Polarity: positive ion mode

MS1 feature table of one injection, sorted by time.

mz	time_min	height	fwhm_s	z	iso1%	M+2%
139.969	18.01	6.6e1	9	-	-	-
185.958	18.01	3.8e1	7	-	-	-
363.777	18.01	2.4e1	4	-	-	-
455.742	18.01	2.3e1	8	-	-	-
109.024	18.01	2.0e1	10	-	-	-
114.970	18.02	7.1e1	26	-	-	-
193.918	18.03	7.4e1	16	-	-	-
185.915	18.03	2.0e1	8	-	-	-
100.511	18.03	1.6e1	4	-	-	-
236.938	18.04	2.3e1	4	-	-	-
305.860	18.05	4.4e1	7	-	-	-
136.462	18.05	1.5e1	6	-	-	-
234.943	18.05	7.0e1	3	-	-	-
334.854	18.05	6.2e1	7	1	18	-
310.836	18.05	4.5e1	8	-	-	-
415.720	18.05	2.3e1	4	-	-	-
159.967	18.06	6.4e1	19	-	-	-
152.998	18.06	1.7e1	5	-	-	-
169.977	18.07	3.2e1	8	-	-	-
303.863	18.07	3.1e1	4	-	-	-
385.797	18.07	2.8e1	4	-	-	-
140.957	18.07	2.6e1	4	-	-	-
276.888	18.08	2.6e1	9	-	-	-
165.450	18.09	3.0e1	10	-	-	-
112.019	18.10	2.6e1	5	-	-	-
139.965	18.12	6.1e1	9	-	-	-
275.879	18.12	2.6e1	7	-	-	-
185.958	18.13	1.7e1	4	-	-	-
234.943	18.14	4.3e1	4	-	-	-
310.831	18.16	3.4e1	5	-	-	-
276.882	18.16	1.9e1	5	-	-	-
363.768	18.16	4.4e1	5	-	-	-
171.992	18.16	2.3e1	4	-	-	-
244.861	18.16	2.2e1	3	-	-	-
156.969	18.17	2.3e1	6	-	-	-
143.965	18.18	4.0e1	5	-	-	-
303.874	18.20	1.8e1	4	-	-	-
140.955	18.20	1.5e1	5	-	-	-
287.878	18.21	6.5e1	20	-	-	-
142.963	18.21	7.5e1	22	-	-	-
159.966	18.22	5.0e1	4	-	-	-
304.884	18.23	2.0e1	4	-	-	-
156.963	18.23	1.6e1	7	-	-	-
111.973	18.24	6.2e1	6	-	-	-
276.894	18.24	2.1e1	6	-	-	-
126.971	18.24	2.0e1	11	-	-	-
310.834	18.25	2.6e1	6	-	-	-
260.870	18.25	1.5e1	6	-	-	-
131.975	18.26	1.8e1	6	-	-	-
145.933	18.28	3.7e1	4	-	-	-
338.830	18.30	2.7e1	11	-	-	-
118.945	18.31	2.3e1	8	-	-	-
293.836	18.32	2.6e1	3	-	-	-
159.966	18.32	4.3e1	7	-	-	-
363.775	18.34	2.5e1	10	-	-	-
310.829	18.34	1.7e1	5	-	-	-
158.002	18.35	2.3e1	16	-	-	-
263.860	18.36	3.1e1	5	-	-	-
193.917	18.38	4.4e1	13	-	-	-
111.978	18.38	3.1e1	5	-	-	-
241.882	18.38	1.7e1	6	-	-	-
258.876	18.40	6.7e1	14	-	-	-
117.940	18.42	3.4e1	20	-	-	-
111.973	18.43	2.9e1	10	-	-	-
414.722	18.44	2.2e1	5	-	-	-
293.832	18.44	1.6e1	6	-	-	-
154.967	18.46	1.7e1	7	-	-	-
145.931	18.49	3.1e1	4	-	-	-
139.966	18.49	4.4e1	4	-	-	-
159.967	18.49	3.2e1	9	-	-	-
135.950	18.51	2.0e1	12	-	-	-
135.946	18.58	2.1e1	5	-	-	-
139.964	18.59	3.7e1	9	-	-	-
363.774	18.60	1.7e1	4	-	-	-
117.939	18.61	4.1e1	7	-	-	-
159.963	18.63	2.1e1	5	-	-	-
130.970	18.64	6.0e1	21	-	-	-
263.855	18.65	2.7e1	9	-	-	-
117.941	18.67	3.7e1	3	-	-	-
182.966	18.68	2.1e1	7	-	-	-
100.938	18.71	2.5e1	14	-	-	-
186.951	18.72	3.0e1	5	-	-	-
159.971	18.72	2.1e1	2	-	-	-
158.002	18.74	1.5e1	14	-	-	-
114.969	18.77	1.7e1	9	-	-	-
258.876	18.79	3.2e1	7	-	-	-
186.959	18.80	2.6e1	4	-	-	-
143.962	18.82	5.3e1	39	-	-	-
142.961	18.82	2.6e1	15	-	-	-
139.967	18.85	3.4e1	8	-	-	-
163.937	18.88	1.6e1	4	-	-	-
186.955	18.90	3.2e1	18	-	-	-
146.940	18.91	2.3e1	10	-	-	-
145.959	18.92	1.9e1	5	-	-	-
263.857	18.95	2.0e1	11	-	-	-
135.950	18.96	3.7e1	4	-	-	-
145.933	18.98	4.9e1	10	-	-	-
128.957	19.04	4.5e1	11	-	-	-
107.955	19.04	2.4e1	24	-	-	-
163.943	19.06	1.8e1	5	-	-	-
